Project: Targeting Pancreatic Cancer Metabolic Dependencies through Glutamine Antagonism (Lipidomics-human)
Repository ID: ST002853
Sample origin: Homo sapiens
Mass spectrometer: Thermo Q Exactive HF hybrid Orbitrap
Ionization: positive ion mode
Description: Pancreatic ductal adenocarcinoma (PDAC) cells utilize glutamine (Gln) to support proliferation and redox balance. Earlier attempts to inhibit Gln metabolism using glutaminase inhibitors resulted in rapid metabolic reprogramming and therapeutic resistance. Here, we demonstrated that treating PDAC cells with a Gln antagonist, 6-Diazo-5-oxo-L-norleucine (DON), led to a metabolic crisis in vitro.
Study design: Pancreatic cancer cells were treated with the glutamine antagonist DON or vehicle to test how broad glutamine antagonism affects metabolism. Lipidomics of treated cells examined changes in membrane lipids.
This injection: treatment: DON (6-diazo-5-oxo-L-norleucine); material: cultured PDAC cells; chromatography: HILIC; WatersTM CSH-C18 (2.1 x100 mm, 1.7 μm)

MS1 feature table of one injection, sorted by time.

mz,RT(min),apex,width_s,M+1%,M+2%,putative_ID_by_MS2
118.0865,7.87,1.7e7,17,5,-,
92.1108,7.87,7.5e6,17,-,-,
257.0741,7.87,3.7e6,17,5,-,
103.0507,7.87,5.7e5,17,-,-,
106.0503,7.87,2.1e5,5,-,-,
132.1291,7.91,9.1e5,8,-,-,
86.1116,7.91,6.2e5,12,5,-,
187.0714,7.91,4.5e5,14,-,-,
88.0763,7.94,2.2e7,16,5,-,
132.0758,7.94,2.6e5,10,-,-,
106.0502,7.98,4.6e5,13,-,-,
148.0605,8.00,6.0e5,15,-,-,
86.1112,8.00,2.6e5,14,-,-,
150.0259,8.08,5.0e5,8,6,5,
150.0918,8.08,4.7e5,12,-,-,
133.0319,8.10,2.0e7,15,5,4,
102.0554,8.10,7.6e5,15,3,-,
87.0269,8.10,5.3e5,15,4,5,
150.0584,8.12,5.0e7,15,6,5,
156.0721,8.12,2.1e7,15,0,4,
138.0486,8.12,7.4e6,15,12,3,
104.0533,8.12,5.2e6,15,3,3,
109.0637,8.12,2.1e6,15,-,-,
198.1965,8.12,1.2e6,37,-,-,C11H24N3+
155.0689,8.12,8.7e5,12,-,-,
151.0579,8.12,2.7e5,14,-,-,
107.0658,8.12,2.6e5,14,-,-,
250.0507,8.15,4.4e5,22,-,-,
133.0040,8.15,2.4e5,7,-,-,
227.0790,8.17,9.3e5,14,9,-,
188.0706,8.19,1.9e7,17,12,-,
205.0971,8.19,1.2e7,17,11,-,Tryptophan; C11H12N2O2 [M+H]+
234.0769,8.19,1.7e6,23,5,3,
146.0601,8.19,1.1e6,16,8,-,C9H8NO+
159.0917,8.19,6.6e5,16,7,-,
118.0654,8.19,5.7e5,16,-,-,
144.0808,8.19,4.5e5,16,8,-,
148.0428,8.19,3.3e5,12,-,-,
132.0811,8.22,3.2e5,16,-,-,
150.0254,8.22,3.0e5,5,-,-,
157.0608,8.32,2.0e6,16,3,-,
241.0930,8.32,2.3e5,15,6,-,
111.0557,8.34,3.0e5,17,-,-,
112.0510,8.41,4.6e6,18,4,-,
244.0928,8.41,1.2e6,16,5,-,
266.0745,8.41,8.1e5,15,6,-,
194.0483,8.43,2.7e5,22,5,4,
124.0872,8.48,2.9e5,70,-,-,
144.0656,8.51,1.1e7,15,7,-,
98.0606,8.51,7.0e6,15,6,-,
80.0502,8.51,2.3e5,15,5,-,
116.0709,8.53,1.9e6,15,3,-,
172.0718,8.53,3.3e5,15,4,-,
128.9537,8.57,2.2e5,22,-,-,
197.0598,8.64,6.0e5,38,8,-,
104.0710,8.74,8.4e5,255,-,-,
232.0927,8.74,2.2e5,15,7,-,
257.0014,8.78,2.5e5,13,-,-,
280.1501,8.80,8.7e6,15,9,1,
103.0507,8.82,8.9e6,17,3,-,
217.0818,8.82,1.8e6,15,5,-,C8H13N2O5+
86.0243,8.82,1.2e6,16,3,-,
75.0560,8.82,1.1e6,16,1,-,
130.0864,8.82,3.7e5,14,-,-,
235.0923,8.84,5.4e6,16,6,-,
252.1189,8.84,2.6e5,14,7,-,
257.0742,8.87,4.1e7,18,9,1,
273.0480,8.87,5.5e6,23,6,5,
118.1093,8.87,3.1e5,8,-,-,
468.1611,8.87,2.1e5,22,-,-,
352.1710,8.89,5.2e6,13,11,1,C13H26N3O8+
118.0631,8.91,6.6e5,6,-,-,
118.1095,8.91,4.7e5,5,-,-,
72.0925,8.91,3.6e5,14,5,-,
72.0703,8.91,3.6e5,6,6,-,
358.1844,8.91,3.5e5,13,11,-,
256.9989,8.91,3.2e5,14,9,-,
118.1094,8.93,5.1e5,11,8,-,
72.0923,8.93,2.6e5,5,7,-,
118.0865,8.98,6.1e7,16,6,-,
72.0815,8.98,2.5e7,16,0,-,
73.0848,8.98,1.2e6,16,-,-,
257.0009,8.98,2.3e5,5,13,-,
257.1501,8.98,2.2e5,9,10,-,
238.0859,8.98,2.1e5,20,12,-,
124.1002,9.00,7.8e6,15,-,-,
77.0919,9.00,3.6e6,15,-,-,
116.0933,9.02,2.1e5,8,-,-,
118.1099,9.04,5.9e5,10,-,-,
116.0485,9.06,8.3e5,5,-,-,
118.1098,9.06,6.8e5,13,-,-,
116.0932,9.06,6.1e5,7,-,-,
72.0703,9.06,2.6e5,7,-,-,
116.0933,9.15,1.6e6,7,-,-,
130.1591,9.17,3.7e6,29,5,-,
122.1093,9.19,5.8e5,14,-,-,
121.0813,9.22,1.2e6,17,-,-,
198.0889,9.22,3.6e5,17,-,-,
153.0408,9.22,2.8e5,18,-,-,
121.0875,9.22,2.4e5,17,22,-,
